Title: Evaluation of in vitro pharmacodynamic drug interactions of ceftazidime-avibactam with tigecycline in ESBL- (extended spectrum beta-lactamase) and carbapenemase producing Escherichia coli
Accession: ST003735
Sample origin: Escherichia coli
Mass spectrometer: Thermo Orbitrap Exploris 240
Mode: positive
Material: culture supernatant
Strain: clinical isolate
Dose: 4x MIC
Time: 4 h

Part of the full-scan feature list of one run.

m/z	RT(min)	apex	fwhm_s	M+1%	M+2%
556.334	3.08	1.2e6	16	-	-
607.381	3.08	9.6e5	22	-	-
493.226	3.08	5.7e5	21	-	-
396.195	3.09	1.6e6	12	31	-
229.148	3.09	1.1e6	9	-	-
229.162	3.11	1.4e6	48	-	-
318.145	3.11	6.1e5	10	-	-
453.216	3.12	5.6e5	8	-	-
287.171	3.14	3.7e6	9	13	-
415.255	3.17	1.6e6	80	-	-
342.213	3.19	1.4e6	13	18	-
319.205	3.19	5.8e5	39	-	-
429.282	3.20	1.2e6	15	-	-
654.349	3.20	5.6e5	13	37	-
314.207	3.22	6.6e6	20	18	-
362.207	3.22	5.9e5	11	22	-
357.165	3.23	1.7e6	15	20	-
104.053	3.23	1.5e6	7	-	-
231.159	3.23	1.0e6	32	-	-
229.164	3.23	7.5e5	22	-	-
587.328	3.23	5.7e5	14	37	-
120.081	3.25	1.6e6	7	-	-
487.312	3.25	1.1e6	18	33	-
132.102	3.26	5.6e6	19	-	-
70.065	3.26	3.7e6	64	-	-
231.162	3.28	1.8e6	6	-	-
619.344	3.28	1.0e6	18	40	-
313.154	3.29	8.4e5	10	23	-
74.060	3.29	6.3e5	16	-	-
305.149	3.31	1.5e6	15	-	-
556.370	3.32	2.8e6	16	30	-
229.147	3.32	1.4e6	16	-	-
655.438	3.34	6.9e5	10	48	-
459.260	3.37	3.4e6	46	-	-
249.090	3.37	1.3e6	15	-	-
185.128	3.37	1.2e6	18	-	-
479.253	3.37	6.7e5	11	-	-
293.647	3.37	6.3e5	34	-	-
346.233	3.39	1.9e6	19	20	-
445.302	3.39	1.4e6	15	-	-
227.175	3.39	1.0e6	16	-	-
643.438	3.40	2.9e6	17	37	-
586.287	3.40	1.0e6	19	-	-
641.422	3.40	9.0e5	20	-	-
213.160	3.42	3.7e6	36	-	-
231.162	3.42	3.1e6	7	-	-
413.276	3.42	3.0e6	24	26	-
578.355	3.42	1.6e6	34	-	-
584.322	3.42	1.0e6	13	-	-
460.263	3.42	1.0e6	36	-	-
558.386	3.42	5.7e5	11	-	-
297.126	3.43	6.4e6	26	-	-
404.153	3.43	1.6e6	21	-	-
417.216	3.43	1.1e6	15	-	-
631.296	3.43	7.4e5	19	52	-
359.160	3.48	3.1e6	18	23	-
316.213	3.48	5.7e5	8	-	-
633.312	3.49	2.8e6	17	34	11
87.100	3.49	9.4e5	8	-	-
317.220	3.51	1.1e6	20	-	-
259.165	3.51	9.7e5	17	-	-
105.104	3.51	7.3e5	12	-	-
231.120	3.53	1.1e6	5	-	-
718.365	3.53	7.8e5	12	-	-
632.442	3.54	2.2e6	19	20	-
534.422	3.54	6.8e5	6	-	-
550.334	3.56	3.1e6	21	-	-
437.369	3.56	1.6e6	9	22	-
532.370	3.56	1.2e6	17	-	-
245.128	3.56	1.1e6	12	-	-
364.186	3.56	7.9e5	11	29	-
382.197	3.56	5.8e5	16	-	-
171.149	3.57	4.1e6	20	14	-
121.065	3.57	1.5e6	9	-	-
579.358	3.57	6.2e5	14	-	-
231.122	3.59	1.9e6	21	13	-
232.181	3.59	6.8e5	9	-	-
651.407	3.60	2.7e6	10	29	30
557.401	3.60	1.3e6	24	27	-
551.338	3.60	1.1e6	19	-	-
548.365	3.60	8.7e5	30	-	-
229.097	3.60	8.2e5	9	-	-
302.207	3.62	2.1e6	18	-	-
564.339	3.62	1.9e6	17	31	-
231.180	3.62	1.8e6	22	-	-
482.297	3.62	1.3e6	21	-	-
497.242	3.62	1.1e6	15	31	-
228.417	3.62	9.7e5	30	-	-
281.099	3.62	8.1e5	14	-	-
570.303	3.62	8.0e5	12	-	-
399.260	3.63	4.5e6	21	22	-
247.144	3.63	2.5e6	14	-	-
231.219	3.63	1.9e6	14	15	-
338.205	3.63	1.7e6	27	23	-
232.167	3.65	6.2e6	26	10	-
231.162	3.65	6.1e6	14	-	-
72.079	3.65	3.7e6	19	-	-
566.354	3.65	3.0e6	14	32	-
219.149	3.65	1.5e6	14	-	-
354.179	3.65	1.1e6	25	-	-
358.173	3.65	7.3e5	14	-	-
257.186	3.65	7.1e5	28	-	-
598.323	3.65	6.1e5	15	-	-
231.158	3.67	1.5e6	16	-	-
298.130	3.68	1.1e6	7	-	-
185.165	3.70	4.4e6	34	13	-
492.289	3.70	2.0e6	20	-	-
87.100	3.70	1.1e6	15	-	-
461.333	3.70	9.7e5	13	-	-
585.408	3.70	8.9e5	9	33	-
73.084	3.71	9.7e5	14	-	-
528.350	3.71	5.8e5	6	-	-
231.164	3.73	5.9e6	12	-	-
271.189	3.73	3.5e6	11	9	-
112.087	3.73	2.4e6	9	-	-
231.182	3.73	1.7e6	17	-	-
86.095	3.73	1.1e6	39	-	-
131.101	3.73	7.1e5	12	-	-
332.331	3.74	3.6e6	71	-	-
270.202	3.74	1.6e6	8	-	-
231.184	3.74	1.4e6	17	-	-
120.081	3.74	1.4e6	26	-	-
342.250	3.74	1.1e6	10	-	-
629.422	3.74	1.0e6	17	-	-
195.113	3.74	9.4e5	45	-	-
665.338	3.74	8.5e5	18	-	-
562.380	3.74	7.3e5	20	40	-
305.303	3.74	6.8e5	14	-	-
556.333	3.74	6.4e5	17	-	-
237.126	3.74	5.8e5	16	-	-
236.116	3.76	1.3e6	31	-	-
723.391	3.76	1.2e6	17	46	-
279.134	3.76	7.1e5	23	-	-
522.337	3.76	6.5e5	6	-	-
231.176	3.77	5.8e6	24	-	-
200.128	3.79	1.0e6	15	-	-
132.065	3.80	1.7e6	65	-	-
639.419	3.80	8.5e5	10	30	-
385.244	3.82	3.3e6	17	23	-
461.243	3.82	3.2e6	22	24	-
493.229	3.84	2.1e6	18	26	-
230.186	3.85	6.9e5	34	-	-
229.148	3.87	1.7e6	9	-	-
87.100	3.87	1.2e6	7	-	-
221.092	3.88	4.1e6	18	19	-
627.407	3.88	1.6e6	11	32	-
271.176	3.88	1.1e6	18	-	-
160.133	3.90	3.1e6	18	12	-
639.405	3.90	6.7e5	18	-	-
542.354	3.91	2.1e6	15	-	-
259.129	3.91	6.5e5	16	-	-
221.103	3.93	8.9e5	20	-	-
613.427	3.93	6.0e5	6	-	-
131.118	3.94	2.6e6	16	14	-
426.202	3.94	1.7e6	24	-	-
380.218	3.96	6.5e5	12	-	-
270.182	3.96	6.2e5	6	-	-
548.284	3.97	8.1e5	32	-	-
779.513	3.97	7.1e5	11	-	-
532.310	3.99	1.0e6	24	-	-
442.266	4.02	1.4e6	20	32	-
348.195	4.04	1.2e6	16	16	-
106.050	4.04	7.0e5	71	-	-
70.065	4.07	6.0e6	4	5	-
576.342	4.07	1.4e6	13	-	-
454.266	4.07	6.7e5	19	-	-
120.081	4.08	3.2e6	15	-	-
738.475	4.08	2.9e6	18	43	-
339.166	4.10	4.0e6	18	16	-
295.176	4.11	2.8e6	19	16	-
751.507	4.11	1.0e6	14	50	-
265.147	4.11	6.8e5	16	-	-
335.171	4.11	6.2e5	14	-	-
311.160	4.15	1.9e6	19	19	-
229.246	4.15	7.4e5	6	-	-
355.150	4.16	3.7e6	22	-	-
596.328	4.16	1.0e6	11	-	-
578.321	4.16	9.2e5	40	-	-
435.176	4.18	1.0e6	34	-	-
392.193	4.18	7.1e5	10	-	-
663.323	4.19	1.1e6	17	-	-
356.153	4.22	7.4e5	20	-	-
531.358	4.22	7.0e5	24	-	-
588.339	4.22	5.8e5	7	-	-
635.412	4.24	4.0e6	15	40	-
229.142	4.24	2.5e6	13	-	-
583.392	4.24	1.5e6	7	34	-
583.297	4.25	2.5e6	17	27	-
587.387	4.25	1.5e6	7	-	-
201.123	4.25	1.3e6	15	-	-
656.365	4.25	1.1e6	17	-	-
467.297	4.25	8.9e5	8	-	-
412.211	4.25	6.8e5	7	-	-
71.067	4.25	6.3e5	12	-	-
561.300	4.25	6.2e5	13	-	-
71.068	4.25	6.0e5	15	-	-
725.443	4.25	5.8e5	11	-	-
539.318	4.27	6.3e6	23	-	-
74.071	4.27	4.7e6	8	-	-
183.149	4.27	2.7e6	21	-	-
